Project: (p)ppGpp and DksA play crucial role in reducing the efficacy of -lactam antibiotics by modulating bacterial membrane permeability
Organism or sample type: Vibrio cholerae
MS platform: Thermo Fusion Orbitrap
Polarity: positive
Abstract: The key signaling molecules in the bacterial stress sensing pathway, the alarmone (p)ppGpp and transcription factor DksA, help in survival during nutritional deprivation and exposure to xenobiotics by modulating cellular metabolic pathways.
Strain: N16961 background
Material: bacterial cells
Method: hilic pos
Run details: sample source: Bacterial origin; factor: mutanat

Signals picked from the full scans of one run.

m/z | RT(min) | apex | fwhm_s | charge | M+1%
347.1927 | 5.32 | 1.3e4 | 25 | - | -
224.7931 | 5.32 | 1.2e4 | 32 | - | -
446.5911 | 5.32 | 8.6e3 | 23 | - | -
266.7531 | 5.32 | 8.1e3 | 25 | - | -
882.4994 | 5.32 | 7.4e3 | 20 | - | -
504.5495 | 5.32 | 6.7e3 | 13 | - | -
217.1071 | 5.32 | 5.7e3 | 21 | - | -
799.7427 | 5.32 | 5.3e3 | 11 | - | -
262.7580 | 5.35 | 5.9e4 | 34 | - | -
244.7870 | 5.35 | 3.2e4 | 36 | - | -
468.5818 | 5.35 | 3.0e4 | 30 | - | -
186.8283 | 5.35 | 2.8e4 | 59 | - | -
96.9219 | 5.35 | 2.4e4 | 61 | - | -
486.5532 | 5.35 | 2.4e4 | 32 | - | -
484.5559 | 5.35 | 2.3e4 | 32 | - | -
454.6051 | 5.35 | 1.6e4 | 29 | - | -
316.1868 | 5.35 | 1.3e4 | 14 | - | -
380.6726 | 5.35 | 1.1e4 | 34 | - | -
304.7428 | 5.35 | 1.0e4 | 30 | - | -
376.6780 | 5.35 | 9.1e3 | 29 | - | -
530.5350 | 5.35 | 9.0e3 | 27 | - | -
98.9189 | 5.35 | 8.5e3 | 66 | - | -
374.6557 | 5.35 | 8.0e3 | 25 | - | -
175.1077 | 5.35 | 7.9e3 | 11 | - | -
191.8871 | 5.35 | 7.8e3 | 52 | - | -
290.1711 | 5.35 | 7.7e3 | 16 | - | -
172.8514 | 5.35 | 7.3e3 | 55 | - | -
101.0962 | 5.35 | 6.5e3 | 18 | - | -
125.1074 | 5.35 | 6.3e3 | 110 | - | -
270.8757 | 5.35 | 6.2e3 | 9 | - | -
300.7232 | 5.35 | 5.9e3 | 20 | - | -
282.7519 | 5.35 | 5.5e3 | 16 | - | -
323.2987 | 5.35 | 5.3e3 | 50 | - | -
336.6907 | 5.38 | 6.2e4 | 32 | - | -
260.7609 | 5.38 | 5.9e4 | 32 | - | -
114.8939 | 5.38 | 5.3e4 | 59 | - | -
334.6935 | 5.38 | 4.6e4 | 32 | - | -
320.7167 | 5.38 | 4.3e4 | 32 | - | -
338.6880 | 5.38 | 4.1e4 | 32 | - | -
470.5793 | 5.38 | 3.4e4 | 30 | - | -
412.6207 | 5.38 | 3.2e4 | 30 | - | -
318.7196 | 5.38 | 2.9e4 | 32 | - | -
396.6466 | 5.38 | 2.8e4 | 32 | - | -
189.1234 | 5.38 | 2.8e4 | 12 | - | -
196.9523 | 5.38 | 2.7e4 | 27 | - | -
264.7554 | 5.38 | 2.5e4 | 32 | - | -
408.6261 | 5.38 | 2.1e4 | 29 | - | -
392.6519 | 5.38 | 2.0e4 | 29 | - | -
188.8252 | 5.38 | 1.9e4 | 32 | - | -
116.8910 | 5.38 | 1.8e4 | 36 | - | -
139.9147 | 5.38 | 1.7e4 | 37 | - | -
488.5506 | 5.38 | 1.6e4 | 32 | - | -
466.5846 | 5.38 | 1.5e4 | 30 | - | -
363.7098 | 5.38 | 1.2e4 | 30 | - | -
287.7799 | 5.38 | 1.2e4 | 36 | - | -
317.1820 | 5.38 | 1.2e4 | 25 | - | -
213.8473 | 5.38 | 1.1e4 | 36 | - | -
886.5242 | 5.38 | 1.1e4 | 9 | - | -
616.4472 | 5.38 | 1.1e4 | 27 | - | -
450.6108 | 5.38 | 1.1e4 | 27 | - | -
324.7114 | 5.38 | 1.0e4 | 30 | - | -
437.6424 | 5.38 | 9.8e3 | 25 | - | -
448.5883 | 5.38 | 8.7e3 | 29 | - | -
118.1227 | 5.38 | 8.4e3 | 52 | - | -
361.7125 | 5.38 | 8.4e3 | 27 | - | -
490.5480 | 5.38 | 8.0e3 | 13 | - | -
600.4730 | 5.38 | 7.6e3 | 25 | - | -
302.7456 | 5.38 | 7.2e3 | 29 | - | -
123.0917 | 5.38 | 7.2e3 | 59 | - | -
678.4005 | 5.38 | 7.1e3 | 27 | - | -
506.5467 | 5.38 | 7.0e3 | 23 | - | -
247.1111 | 5.38 | 7.0e3 | 7 | - | -
246.8405 | 5.38 | 6.9e3 | 21 | - | -
548.5066 | 5.38 | 6.4e3 | 25 | - | -
365.7073 | 5.38 | 6.0e3 | 21 | - | -
178.8735 | 5.38 | 5.6e3 | 14 | - | -
357.2133 | 5.38 | 5.6e3 | 14 | - | -
580.4792 | 5.38 | 5.2e3 | 21 | - | -
185.1649 | 5.40 | 4.8e4 | 9 | - | -
239.1060 | 5.40 | 2.9e4 | 12 | - | -
322.7140 | 5.40 | 2.8e4 | 32 | - | -
544.5118 | 5.40 | 1.9e4 | 30 | - | -
340.6855 | 5.40 | 1.7e4 | 32 | - | -
560.4858 | 5.40 | 1.6e4 | 29 | - | -
542.5144 | 5.40 | 1.6e4 | 32 | - | -
378.6753 | 5.40 | 1.5e4 | 32 | - | -
618.4444 | 5.40 | 1.5e4 | 27 | - | -
277.0619 | 5.40 | 1.4e4 | 9 | - | -
526.5405 | 5.40 | 1.3e4 | 27 | - | -
558.4885 | 5.40 | 1.3e4 | 34 | - | -
482.5587 | 5.40 | 1.3e4 | 30 | - | -
636.4158 | 5.40 | 8.8e3 | 25 | - | -
347.7357 | 5.40 | 8.6e3 | 29 | - | -
130.0499 | 5.40 | 7.7e3 | 12 | - | -
427.3784 | 5.40 | 6.3e3 | 64 | - | -
226.1802 | 5.40 | 6.0e3 | 12 | - | -
696.3715 | 5.40 | 6.0e3 | 23 | - | -
306.7400 | 5.40 | 5.7e3 | 30 | - | -
226.8208 | 5.40 | 5.7e3 | 11 | - | -
106.0500 | 5.40 | 5.3e3 | 7 | - | -
